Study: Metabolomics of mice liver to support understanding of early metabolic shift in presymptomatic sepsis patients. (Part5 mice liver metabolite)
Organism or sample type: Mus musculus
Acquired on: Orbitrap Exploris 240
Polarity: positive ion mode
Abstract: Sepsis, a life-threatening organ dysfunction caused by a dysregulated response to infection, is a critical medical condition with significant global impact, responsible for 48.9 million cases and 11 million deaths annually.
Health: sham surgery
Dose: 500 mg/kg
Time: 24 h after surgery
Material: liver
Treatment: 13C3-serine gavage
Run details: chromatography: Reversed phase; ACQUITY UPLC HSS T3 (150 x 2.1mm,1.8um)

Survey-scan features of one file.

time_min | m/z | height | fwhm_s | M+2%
6.30 | 648.682 | 5.6e5 | 3 | -
6.30 | 358.207 | 5.6e5 | 3 | -
6.30 | 539.302 | 5.2e5 | 3 | -
6.30 | 701.773 | 4.4e5 | 3 | -
6.30 | 694.784 | 3.9e5 | 3 | -
6.30 | 481.940 | 3.8e5 | 2 | -
6.30 | 876.714 | 3.5e5 | 3 | -
6.30 | 486.309 | 3.2e5 | 5 | -
6.30 | 868.730 | 3.0e5 | 3 | -
6.30 | 701.973 | 2.8e5 | 3 | -
6.30 | 722.408 | 2.7e5 | 2 | -
6.30 | 876.464 | 2.7e5 | 3 | -
6.30 | 566.336 | 2.4e5 | 3 | -
6.30 | 695.587 | 2.3e5 | 3 | -
6.30 | 371.193 | 2.2e5 | 3 | -
6.30 | 584.477 | 2.2e5 | 3 | -
6.30 | 293.150 | 2.2e5 | 3 | -
6.30 | 705.768 | 2.1e5 | 3 | -
6.30 | 876.213 | 1.9e5 | 3 | -
6.30 | 330.212 | 1.4e5 | 3 | -
6.30 | 282.169 | 1.2e5 | 3 | -
6.30 | 615.986 | 1.2e5 | 3 | -
6.30 | 122.096 | 1.0e5 | 3 | -
6.32 | 441.788 | 9.6e5 | 3 | -
6.32 | 72.081 | 6.0e5 | 3 | -
6.32 | 308.161 | 5.9e5 | 3 | -
6.32 | 324.189 | 5.2e5 | 3 | -
6.32 | 534.262 | 4.4e5 | 3 | -
6.32 | 213.160 | 4.0e5 | 3 | -
6.32 | 227.175 | 3.1e5 | 5 | -
6.32 | 667.689 | 2.8e5 | 3 | -
6.32 | 294.861 | 2.6e5 | 3 | -
6.32 | 409.208 | 2.5e5 | 3 | -
6.32 | 735.863 | 2.3e5 | 3 | -
6.32 | 169.086 | 2.2e5 | 5 | -
6.32 | 546.965 | 1.8e5 | 3 | -
6.32 | 833.108 | 1.8e5 | 2 | -
6.33 | 500.356 | 6.0e5 | 3 | -
6.33 | 612.845 | 5.5e5 | 3 | -
6.33 | 295.165 | 5.2e5 | 3 | -
6.33 | 642.317 | 4.7e5 | 3 | -
6.33 | 704.796 | 4.1e5 | 3 | -
6.33 | 704.997 | 3.9e5 | 3 | -
6.33 | 289.116 | 3.5e5 | 3 | -
6.33 | 239.137 | 3.2e5 | 3 | -
6.33 | 235.670 | 3.2e5 | 2 | -
6.33 | 468.287 | 3.0e5 | 3 | -
6.33 | 392.182 | 3.0e5 | 3 | -
6.33 | 368.229 | 2.8e5 | 3 | -
6.33 | 834.426 | 2.8e5 | 3 | -
6.33 | 250.681 | 2.6e5 | 3 | -
6.33 | 673.040 | 2.5e5 | 3 | -
6.33 | 592.841 | 2.4e5 | 3 | -
6.33 | 705.196 | 2.4e5 | 2 | -
6.33 | 132.102 | 2.0e5 | 4 | -
6.33 | 834.175 | 1.8e5 | 3 | -
6.33 | 549.315 | 1.7e5 | 3 | -
6.33 | 880.744 | 1.7e5 | 3 | -
6.33 | 359.265 | 1.7e5 | 3 | -
6.33 | 587.665 | 1.1e5 | 3 | -
6.33 | 187.096 | 1.1e5 | 5 | -
6.33 | 204.123 | 9.8e4 | 3 | -
6.34 | 259.105 | 9.1e5 | 3 | -
6.34 | 750.884 | 6.9e5 | 3 | -
6.34 | 120.081 | 6.6e5 | 3 | -
6.34 | 834.678 | 3.7e5 | 3 | -
6.34 | 183.102 | 3.2e5 | 6 | -
6.34 | 500.923 | 2.1e5 | 5 | -
6.34 | 360.202 | 1.8e5 | 4 | -
6.34 | 602.657 | 1.5e5 | 3 | -
6.34 | 300.192 | 1.4e5 | 5 | -
6.34 | 199.144 | 1.2e5 | 6 | -
6.34 | 667.945 | 1.2e5 | 3 | -
6.35 | 458.309 | 6.7e5 | 3 | -
6.35 | 678.339 | 5.7e5 | 3 | -
6.35 | 292.129 | 4.2e5 | 3 | -
6.35 | 659.384 | 3.9e5 | 3 | -
6.35 | 694.904 | 3.2e5 | 3 | -
6.35 | 452.562 | 2.5e5 | 3 | -
6.35 | 418.265 | 2.3e5 | 3 | -
6.35 | 172.133 | 2.2e5 | 4 | -
6.35 | 353.722 | 2.2e5 | 3 | -
6.35 | 838.209 | 2.2e5 | 3 | -
6.35 | 837.956 | 2.1e5 | 4 | -
6.35 | 643.365 | 1.4e5 | 3 | -
6.35 | 388.724 | 1.4e5 | 3 | -
6.36 | 327.201 | 1.1e6 | 3 | -
6.36 | 627.590 | 8.9e5 | 3 | -
6.36 | 696.372 | 8.6e5 | 3 | -
6.36 | 436.237 | 7.5e5 | 3 | -
6.36 | 627.340 | 7.4e5 | 3 | -
6.36 | 441.264 | 7.2e5 | 3 | -
6.36 | 467.734 | 6.7e5 | 3 | -
6.36 | 452.255 | 5.1e5 | 3 | -
6.36 | 726.894 | 4.8e5 | 3 | -
6.36 | 464.196 | 3.9e5 | 3 | -
6.36 | 573.813 | 3.7e5 | 3 | -
6.36 | 560.362 | 3.4e5 | 3 | -
6.36 | 503.325 | 3.0e5 | 3 | -
6.36 | 569.805 | 3.0e5 | 3 | -
